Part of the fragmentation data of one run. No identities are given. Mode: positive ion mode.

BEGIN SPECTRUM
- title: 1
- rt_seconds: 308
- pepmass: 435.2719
m/z | Intensität
389.234 | 37
417.259 | 37
433.256 | 209
435.273 | 999
END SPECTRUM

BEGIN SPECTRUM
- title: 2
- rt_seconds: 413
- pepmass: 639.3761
m/z | Intensität
121.065 | 18
133.089 | 21
319.197 | 54
320.199 | 39
337.205 | 57
338.209 | 79
343.222 | 112
355.218 | 21
365.138 | 67
636.441 | 47
637.374 | 51
637.448 | 18
637.706 | 40
639.373 | 999
END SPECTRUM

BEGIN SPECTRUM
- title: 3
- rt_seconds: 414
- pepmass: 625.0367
m/z | Intensität
331.955 | 12
393.975 | 24
413.979 | 16
415.973 | 14
455.988 | 20
475.995 | 20
477.991 | 42
540.007 | 110
541.009 | 15
558.017 | 39
622.029 | 999
623.031 | 181
625.033 | 70
END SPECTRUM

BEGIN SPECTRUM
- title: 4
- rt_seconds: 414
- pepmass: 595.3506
m/z | Intensität
89.062 | 18
102.070 | 13
125.101 | 11
133.088 | 34
177.114 | 17
188.105 | 11
247.207 | 11
451.231 | 31
495.255 | 12
551.328 | 16
592.406 | 23
593.343 | 84
593.681 | 54
595.348 | 999
END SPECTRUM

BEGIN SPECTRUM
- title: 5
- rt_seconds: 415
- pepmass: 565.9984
m/z | Intensität
121.067 | 21
133.088 | 34
144.079 | 22
166.093 | 19
407.203 | 23
451.238 | 25
534.338 | 39
562.404 | 25
563.344 | 20
563.405 | 71
563.494 | 27
563.991 | 143
564.329 | 140
565.997 | 999
END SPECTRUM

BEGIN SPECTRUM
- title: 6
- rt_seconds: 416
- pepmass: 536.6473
m/z | Intensität
89.060 | 53
121.066 | 29
133.089 | 69
177.115 | 29
189.046 | 34
247.206 | 30
287.148 | 26
407.206 | 28
451.224 | 46
534.336 | 450
534.643 | 144
534.839 | 311
534.977 | 138
536.646 | 999
END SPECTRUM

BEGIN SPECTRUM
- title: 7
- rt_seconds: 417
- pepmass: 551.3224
m/z | Intensität
89.061 | 29
121.068 | 33
184.075 | 27
188.107 | 15
209.080 | 17
233.074 | 16
247.204 | 16
397.215 | 18
407.206 | 18
463.249 | 16
548.378 | 27
549.316 | 115
549.647 | 101
551.322 | 999
END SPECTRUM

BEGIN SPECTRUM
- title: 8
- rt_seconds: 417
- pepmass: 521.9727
m/z | Intensität
121.066 | 50
133.089 | 57
184.075 | 106
247.208 | 31
337.208 | 36
339.291 | 83
340.293 | 28
375.198 | 30
490.307 | 32
518.378 | 41
519.375 | 208
519.964 | 137
520.301 | 170
521.971 | 999
END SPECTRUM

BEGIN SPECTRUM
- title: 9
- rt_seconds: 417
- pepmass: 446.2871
m/z | Intensität
133.089 | 40
191.182 | 40
275.120 | 44
333.199 | 36
365.149 | 44
443.294 | 69
444.298 | 61
446.285 | 999
END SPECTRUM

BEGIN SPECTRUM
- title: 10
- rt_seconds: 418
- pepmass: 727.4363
m/z | Intensität
89.062 | 14
121.067 | 7
124.082 | 6
133.088 | 22
177.116 | 9
247.207 | 10
291.233 | 11
661.395 | 5
684.385 | 7
724.423 | 10
724.931 | 6
725.448 | 7
727.434 | 999
END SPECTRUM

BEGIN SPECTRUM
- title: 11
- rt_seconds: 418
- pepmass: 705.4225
m/z | Intensität
89.063 | 7
121.068 | 6
133.089 | 19
165.092 | 5
177.116 | 8
247.207 | 5
291.233 | 11
702.414 | 17
702.914 | 9
705.421 | 999
END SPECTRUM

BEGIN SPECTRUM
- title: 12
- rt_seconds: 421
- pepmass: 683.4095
m/z | Intensität
89.062 | 18
133.086 | 15
149.104 | 8
253.150 | 7
341.273 | 9
365.137 | 11
419.216 | 8
551.316 | 7
617.373 | 10
680.405 | 9
680.467 | 7
680.900 | 10
681.409 | 11
683.407 | 999
END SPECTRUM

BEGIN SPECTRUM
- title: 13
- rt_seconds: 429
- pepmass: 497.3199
m/z | Intensität
89.063 | 23
133.087 | 34
379.163 | 30
385.177 | 12
397.173 | 25
415.185 | 13
433.193 | 41
451.207 | 27
477.307 | 24
494.313 | 27
494.815 | 33
495.319 | 39
497.320 | 999
END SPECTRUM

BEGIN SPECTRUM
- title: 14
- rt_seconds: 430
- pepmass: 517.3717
m/z | Intensität
385.178 | 6
517.372 | 999
END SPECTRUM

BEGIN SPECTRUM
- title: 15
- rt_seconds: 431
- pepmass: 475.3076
m/z | Intensität
133.087 | 13
472.294 | 16
472.801 | 17
473.346 | 999
475.306 | 519
END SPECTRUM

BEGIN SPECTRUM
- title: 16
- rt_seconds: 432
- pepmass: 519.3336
m/z | Intensität
89.062 | 8
133.088 | 11
184.076 | 13
277.098 | 8
516.323 | 19
516.819 | 12
517.372 | 723
519.333 | 999
END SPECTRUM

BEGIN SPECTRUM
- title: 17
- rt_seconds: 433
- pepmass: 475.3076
m/z | Intensität
89.062 | 15
133.088 | 22
321.121 | 8
321.206 | 8
339.220 | 8
472.299 | 52
472.796 | 31
473.345 | 679
475.306 | 999
END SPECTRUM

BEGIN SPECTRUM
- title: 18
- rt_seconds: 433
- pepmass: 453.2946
m/z | Intensität
69.071 | 8
89.063 | 29
133.089 | 10
166.088 | 11
275.116 | 7
321.207 | 8
339.217 | 14
353.198 | 8
371.202 | 9
450.289 | 45
450.784 | 56
451.292 | 18
453.293 | 999
END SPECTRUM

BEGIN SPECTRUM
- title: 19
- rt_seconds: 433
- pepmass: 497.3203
m/z | Intensität
89.062 | 7
133.088 | 14
345.242 | 6
379.159 | 5
397.173 | 11
415.189 | 6
494.306 | 29
494.814 | 24
495.309 | 15
495.817 | 5
497.319 | 999
END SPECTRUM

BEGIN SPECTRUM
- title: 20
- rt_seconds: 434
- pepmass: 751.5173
m/z | Intensität
751.517 | 999
END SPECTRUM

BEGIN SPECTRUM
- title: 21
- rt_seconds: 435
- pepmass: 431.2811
m/z | Intensität
89.062 | 28
133.086 | 23
161.135 | 13
173.136 | 20
189.050 | 14
226.959 | 13
233.073 | 26
277.098 | 18
365.159 | 16
428.276 | 51
428.769 | 104
429.274 | 54
429.319 | 401
431.280 | 999
END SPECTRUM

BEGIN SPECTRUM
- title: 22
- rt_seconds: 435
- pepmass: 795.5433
m/z | Intensität
795.543 | 999
END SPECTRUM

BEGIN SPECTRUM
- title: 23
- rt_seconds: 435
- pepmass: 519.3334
m/z | Intensität
80.055 | 7
89.061 | 17
184.076 | 14
233.071 | 9
459.296 | 7
516.323 | 26
516.828 | 17
517.304 | 7
517.372 | 252
519.333 | 999
END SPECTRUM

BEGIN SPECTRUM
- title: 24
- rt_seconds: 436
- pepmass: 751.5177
m/z | Intensität
751.352 | 5
751.518 | 999
END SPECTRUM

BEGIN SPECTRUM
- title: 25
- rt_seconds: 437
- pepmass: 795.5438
m/z | Intensität
795.544 | 999
END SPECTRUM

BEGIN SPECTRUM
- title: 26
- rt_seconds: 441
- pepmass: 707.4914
m/z | Intensität
707.491 | 999
END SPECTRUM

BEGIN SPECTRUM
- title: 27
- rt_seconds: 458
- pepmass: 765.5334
m/z | Intensität
763.517 | 13
765.534 | 999
END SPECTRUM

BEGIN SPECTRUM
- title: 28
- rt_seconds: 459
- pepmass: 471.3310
m/z | Intensität
399.304 | 39
469.335 | 30
471.329 | 999
END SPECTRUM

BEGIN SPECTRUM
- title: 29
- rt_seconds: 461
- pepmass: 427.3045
m/z | Intensität
85.030 | 60
109.102 | 35
179.070 | 87
225.077 | 39
311.297 | 111
319.198 | 106
337.206 | 79
355.283 | 42
427.303 | 999
END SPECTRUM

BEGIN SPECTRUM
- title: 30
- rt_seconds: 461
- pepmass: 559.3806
m/z | Intensität
135.004 | 19
487.357 | 23
556.364 | 24
557.372 | 27
559.382 | 999
END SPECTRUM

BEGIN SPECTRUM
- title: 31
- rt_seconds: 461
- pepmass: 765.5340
m/z | Intensität
763.463 | 22
765.535 | 999
END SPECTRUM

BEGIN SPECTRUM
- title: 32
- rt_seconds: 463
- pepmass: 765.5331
m/z | Intensität
765.534 | 999
END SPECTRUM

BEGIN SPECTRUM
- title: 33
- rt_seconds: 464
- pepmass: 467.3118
m/z | Intensität
399.311 | 166
465.305 | 132
467.311 | 999
END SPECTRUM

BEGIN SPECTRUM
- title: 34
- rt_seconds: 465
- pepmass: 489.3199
m/z | Intensität
209.086 | 46
345.206 | 43
423.327 | 142
424.335 | 78
469.333 | 375
470.339 | 128
487.307 | 35
487.361 | 999
489.324 | 240
END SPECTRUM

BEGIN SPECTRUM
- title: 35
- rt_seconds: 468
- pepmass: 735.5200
m/z | Intensität
82.947 | 20
615.423 | 37
616.434 | 19
732.444 | 19
733.500 | 35
735.521 | 999
END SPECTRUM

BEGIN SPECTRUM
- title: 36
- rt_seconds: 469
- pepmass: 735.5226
m/z | Intensität
184.074 | 19
337.108 | 22
615.430 | 23
616.425 | 16
717.490 | 17
732.494 | 26
733.492 | 18
735.522 | 999
END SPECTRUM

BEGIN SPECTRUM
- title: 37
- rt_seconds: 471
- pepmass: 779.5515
m/z | Intensität
776.527 | 38
779.549 | 999
END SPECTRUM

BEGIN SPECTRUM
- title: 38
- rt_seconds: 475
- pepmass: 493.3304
m/z | Intensität
491.330 | 92
493.330 | 999
END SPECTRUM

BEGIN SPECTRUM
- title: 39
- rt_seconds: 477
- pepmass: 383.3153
m/z | Intensität
111.038 | 127
113.019 | 98
127.035 | 75
145.042 | 99
365.299 | 53
381.331 | 342
383.314 | 999
END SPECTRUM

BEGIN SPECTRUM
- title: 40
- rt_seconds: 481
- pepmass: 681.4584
m/z | Intensität
353.267 | 82
365.139 | 71
613.403 | 65
614.418 | 59
679.432 | 50
681.455 | 999
END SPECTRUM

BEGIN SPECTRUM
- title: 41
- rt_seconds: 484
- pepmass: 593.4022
m/z | Intensität
551.377 | 64
590.431 | 91
591.394 | 54
591.437 | 81
593.401 | 999
END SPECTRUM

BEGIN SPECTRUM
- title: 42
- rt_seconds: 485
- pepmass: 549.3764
m/z | Intensität
546.348 | 32
546.403 | 45
547.369 | 93
549.376 | 999
END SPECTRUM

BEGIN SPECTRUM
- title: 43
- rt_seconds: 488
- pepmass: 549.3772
m/z | Intensität
546.405 | 293
547.353 | 114
547.403 | 144
549.377 | 999
END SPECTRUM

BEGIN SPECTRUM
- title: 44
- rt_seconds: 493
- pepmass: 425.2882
m/z | Intensität
425.288 | 999
425.356 | 25
END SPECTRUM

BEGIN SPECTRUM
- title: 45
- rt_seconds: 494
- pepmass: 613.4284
m/z | Intensität
283.268 | 60
394.353 | 55
610.348 | 129
610.401 | 93
611.341 | 64
613.429 | 999
END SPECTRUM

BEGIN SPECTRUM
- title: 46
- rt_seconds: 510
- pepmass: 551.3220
m/z | Intensität
449.253 | 116
451.267 | 150
477.244 | 88
495.259 | 116
549.382 | 96
551.317 | 999
END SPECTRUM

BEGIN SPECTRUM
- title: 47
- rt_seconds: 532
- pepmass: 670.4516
m/z | Intensität
154.138 | 45
311.296 | 68
667.376 | 47
667.496 | 60
670.454 | 999
END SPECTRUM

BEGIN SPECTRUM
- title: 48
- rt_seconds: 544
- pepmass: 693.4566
m/z | Intensität
171.102 | 50
184.076 | 111
211.096 | 87
437.218 | 66
438.291 | 46
483.365 | 43
505.352 | 151
691.451 | 77
693.458 | 999
END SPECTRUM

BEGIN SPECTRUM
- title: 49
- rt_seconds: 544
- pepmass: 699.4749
m/z | Intensität
86.098 | 19
125.002 | 35
184.075 | 999
185.079 | 24
699.477 | 312
END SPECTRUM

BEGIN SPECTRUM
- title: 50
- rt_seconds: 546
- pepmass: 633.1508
m/z | Intensität
223.064 | 12
225.066 | 7
281.051 | 7
283.050 | 10
285.008 | 6
300.069 | 6
341.025 | 8
355.076 | 14
356.069 | 11
357.071 | 29
358.068 | 10
371.109 | 7
374.091 | 7
633.150 | 999
END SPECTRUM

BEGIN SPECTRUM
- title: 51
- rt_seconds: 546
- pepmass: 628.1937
m/z | Intensität
223.067 | 434
224.064 | 148
225.046 | 165
266.999 | 252
281.055 | 342
285.012 | 209
299.065 | 245
341.018 | 162
355.071 | 999
356.069 | 232
357.067 | 107
359.029 | 142
371.100 | 170
625.043 | 130
END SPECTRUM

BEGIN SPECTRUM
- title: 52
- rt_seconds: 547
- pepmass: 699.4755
m/z | Intensität
86.097 | 17
125.002 | 22
184.075 | 999
185.080 | 17
699.477 | 209
END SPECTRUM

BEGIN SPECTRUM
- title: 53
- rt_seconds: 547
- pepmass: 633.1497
m/z | Intensität
223.066 | 45
357.073 | 63
633.152 | 999
END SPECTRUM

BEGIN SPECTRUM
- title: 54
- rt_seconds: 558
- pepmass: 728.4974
m/z | Intensität
184.075 | 50
337.107 | 229
338.110 | 100
520.511 | 26
542.487 | 151
543.488 | 56
544.492 | 44
666.487 | 123
667.479 | 46
668.496 | 28
725.540 | 76
726.536 | 32
728.496 | 999
END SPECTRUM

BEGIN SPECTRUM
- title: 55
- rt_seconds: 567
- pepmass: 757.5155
m/z | Intensität
184.075 | 157
757.517 | 999
END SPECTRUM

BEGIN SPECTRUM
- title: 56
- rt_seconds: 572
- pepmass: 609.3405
m/z | Intensität
184.888 | 70
283.266 | 54
607.321 | 385
609.339 | 999
END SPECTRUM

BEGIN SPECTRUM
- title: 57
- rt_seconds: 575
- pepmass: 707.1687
m/z | Intensität
86.098 | 34
104.110 | 15
125.006 | 23
162.904 | 12
184.075 | 725
185.077 | 69
186.080 | 25
311.259 | 69
356.073 | 25
357.072 | 33
358.077 | 21
563.520 | 24
705.491 | 24
707.168 | 999
END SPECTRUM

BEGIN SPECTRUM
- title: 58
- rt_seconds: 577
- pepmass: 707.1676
m/z | Intensität
86.098 | 17
117.962 | 12
125.002 | 19
184.075 | 411
185.081 | 33
223.064 | 15
225.063 | 12
281.052 | 12
311.263 | 18
355.078 | 18
356.071 | 16
357.071 | 23
563.525 | 14
707.168 | 999
END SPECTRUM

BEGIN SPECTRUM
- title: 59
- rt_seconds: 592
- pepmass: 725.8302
m/z | Intensität
542.500 | 97
585.524 | 281
586.526 | 121
587.536 | 58
666.488 | 51
685.437 | 53
722.461 | 64
725.830 | 999
END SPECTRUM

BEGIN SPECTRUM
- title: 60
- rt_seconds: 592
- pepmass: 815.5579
m/z | Intensität
814.551 | 64
815.055 | 79
815.560 | 999
END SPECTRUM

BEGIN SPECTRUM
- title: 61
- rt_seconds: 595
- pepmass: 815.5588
m/z | Intensität
359.688 | 12
815.560 | 999
END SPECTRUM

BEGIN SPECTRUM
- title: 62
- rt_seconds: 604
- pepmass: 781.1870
m/z | Intensität
223.063 | 31
281.052 | 22
299.066 | 20
301.059 | 15
341.020 | 13
342.021 | 14
343.016 | 14
355.072 | 46
356.070 | 25
357.067 | 42
358.073 | 19
371.103 | 14
373.099 | 26
781.186 | 999
END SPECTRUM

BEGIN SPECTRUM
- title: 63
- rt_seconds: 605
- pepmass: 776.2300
m/z | Intensität
223.065 | 462
281.053 | 335
285.010 | 126
299.065 | 359
341.020 | 246
342.021 | 151
355.072 | 999
356.071 | 297
357.069 | 240
359.030 | 301
371.102 | 437
372.108 | 163
429.092 | 215
430.088 | 133
END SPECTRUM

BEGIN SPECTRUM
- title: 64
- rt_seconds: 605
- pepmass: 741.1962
m/z | Intensität
147.067 | 372
149.046 | 404
221.086 | 392
225.046 | 180
281.052 | 999
282.052 | 161
299.063 | 693
326.966 | 179
341.019 | 473
342.018 | 264
355.071 | 204
359.031 | 488
360.032 | 168
415.040 | 314
END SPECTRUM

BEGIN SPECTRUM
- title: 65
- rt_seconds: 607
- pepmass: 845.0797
m/z | Intensität
841.577 | 154
841.916 | 226
842.247 | 218
842.578 | 105
842.921 | 51
843.256 | 20
843.571 | 115
845.083 | 999
END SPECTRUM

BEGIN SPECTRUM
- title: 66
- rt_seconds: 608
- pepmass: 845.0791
m/z | Intensität
662.636 | 26
841.579 | 138
841.684 | 18
841.914 | 232
842.254 | 209
842.586 | 143
842.915 | 55
843.246 | 27
843.565 | 77
845.081 | 999
END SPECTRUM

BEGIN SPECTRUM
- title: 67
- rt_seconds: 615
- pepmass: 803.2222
m/z | Intensität
802.883 | 647
803.218 | 999
803.555 | 684
END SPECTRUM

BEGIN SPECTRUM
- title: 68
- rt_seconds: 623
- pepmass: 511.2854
m/z | Intensität
142.941 | 999
144.936 | 73
285.817 | 40
318.794 | 186
319.798 | 43
336.807 | 53
337.806 | 44
363.790 | 179
406.798 | 38
408.792 | 57
453.786 | 88
END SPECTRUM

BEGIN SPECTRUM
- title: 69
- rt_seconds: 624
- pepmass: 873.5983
m/z | Intensität
190.903 | 51
423.322 | 29
505.338 | 29
873.599 | 999
END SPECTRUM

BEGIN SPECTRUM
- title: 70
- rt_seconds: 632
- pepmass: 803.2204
m/z | Intensität
117.094 | 34
190.907 | 38
745.174 | 39
745.514 | 36
803.219 | 999
END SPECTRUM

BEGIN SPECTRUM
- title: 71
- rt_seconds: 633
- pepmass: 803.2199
m/z | Intensität
190.904 | 35
803.218 | 999
END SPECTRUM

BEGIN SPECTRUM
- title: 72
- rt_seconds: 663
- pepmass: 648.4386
m/z | Intensität
115.970 | 55
337.105 | 259
648.442 | 999
END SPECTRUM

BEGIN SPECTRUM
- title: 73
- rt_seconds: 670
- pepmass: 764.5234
m/z | Intensität
115.966 | 46
764.526 | 999
END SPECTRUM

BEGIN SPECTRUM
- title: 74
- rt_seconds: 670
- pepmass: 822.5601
m/z | Intensität
764.195 | 51
764.524 | 31
822.563 | 999
END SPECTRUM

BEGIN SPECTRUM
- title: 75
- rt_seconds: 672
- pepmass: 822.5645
m/z | Intensität
115.967 | 33
764.522 | 38
822.566 | 999
END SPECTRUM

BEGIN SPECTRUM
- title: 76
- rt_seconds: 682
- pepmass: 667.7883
m/z | Intensität
163.001 | 19
665.571 | 23
665.956 | 38
666.208 | 82
667.787 | 999
END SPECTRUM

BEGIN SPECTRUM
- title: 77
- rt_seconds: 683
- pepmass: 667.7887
m/z | Intensität
107.970 | 16
135.006 | 18
226.955 | 14
665.453 | 15
665.945 | 22
666.198 | 30
667.788 | 999
END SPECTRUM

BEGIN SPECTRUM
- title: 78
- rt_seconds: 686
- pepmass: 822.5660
m/z | Intensität
668.456 | 15
764.857 | 18
822.565 | 999
END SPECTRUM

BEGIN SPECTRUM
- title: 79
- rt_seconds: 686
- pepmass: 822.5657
m/z | Intensität
80.956 | 15
216.928 | 18
764.211 | 16
822.564 | 999
END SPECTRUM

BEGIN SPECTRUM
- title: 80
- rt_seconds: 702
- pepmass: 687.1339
m/z | Intensität
90.980 | 15
117.961 | 19
135.003 | 26
216.927 | 37
226.954 | 17
282.283 | 30
684.200 | 16
685.438 | 163
687.135 | 999
END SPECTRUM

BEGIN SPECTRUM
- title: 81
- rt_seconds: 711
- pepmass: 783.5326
m/z | Intensität
158.969 | 90
216.920 | 59
226.954 | 121
781.185 | 105
783.535 | 999
END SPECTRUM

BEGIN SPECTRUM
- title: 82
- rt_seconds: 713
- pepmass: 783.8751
m/z | Intensität
80.953 | 37
135.004 | 48
204.993 | 38
216.925 | 60
226.956 | 84
781.195 | 61
783.872 | 999
END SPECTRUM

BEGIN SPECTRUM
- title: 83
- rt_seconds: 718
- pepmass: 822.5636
m/z | Intensität
129.989 | 28
135.005 | 28
158.965 | 34
216.925 | 98
218.916 | 31
226.952 | 68
352.900 | 50
508.870 | 42
822.566 | 999
END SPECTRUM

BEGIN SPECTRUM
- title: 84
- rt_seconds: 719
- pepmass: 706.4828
m/z | Intensität
64.978 | 53
90.976 | 72
129.988 | 87
216.931 | 54
226.954 | 155
703.471 | 43
706.482 | 999
END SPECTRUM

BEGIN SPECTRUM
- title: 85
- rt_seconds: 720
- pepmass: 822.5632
m/z | Intensität
129.990 | 42
216.923 | 65
226.951 | 89
822.569 | 999
END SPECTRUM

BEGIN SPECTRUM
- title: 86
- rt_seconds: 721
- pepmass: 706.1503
m/z | Intensität
90.979 | 57
132.988 | 43
135.005 | 43
200.953 | 68
216.923 | 64
226.952 | 95
265.964 | 47
706.150 | 999
END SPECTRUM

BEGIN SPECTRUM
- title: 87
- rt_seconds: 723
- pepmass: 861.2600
m/z | Intensität
158.968 | 73
216.925 | 124
226.955 | 135
841.225 | 54
861.262 | 999
END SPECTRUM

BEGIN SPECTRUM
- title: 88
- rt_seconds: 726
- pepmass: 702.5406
m/z | Intensität
83.084 | 105
90.980 | 125
158.965 | 305
184.073 | 670
216.922 | 192
226.953 | 999
294.940 | 122
306.280 | 127
430.917 | 133
561.521 | 540
562.524 | 173
END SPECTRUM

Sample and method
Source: Homo sapiens
MS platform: maXis
Preparation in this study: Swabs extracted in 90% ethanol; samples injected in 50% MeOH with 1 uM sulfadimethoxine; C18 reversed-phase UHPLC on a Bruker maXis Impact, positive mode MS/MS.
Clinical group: pregnant
Treatment: before probiotic supplement
Material: vaginal swab
Method: C18 RP-UHPLC, positive, Bruker maXis Impact
Project: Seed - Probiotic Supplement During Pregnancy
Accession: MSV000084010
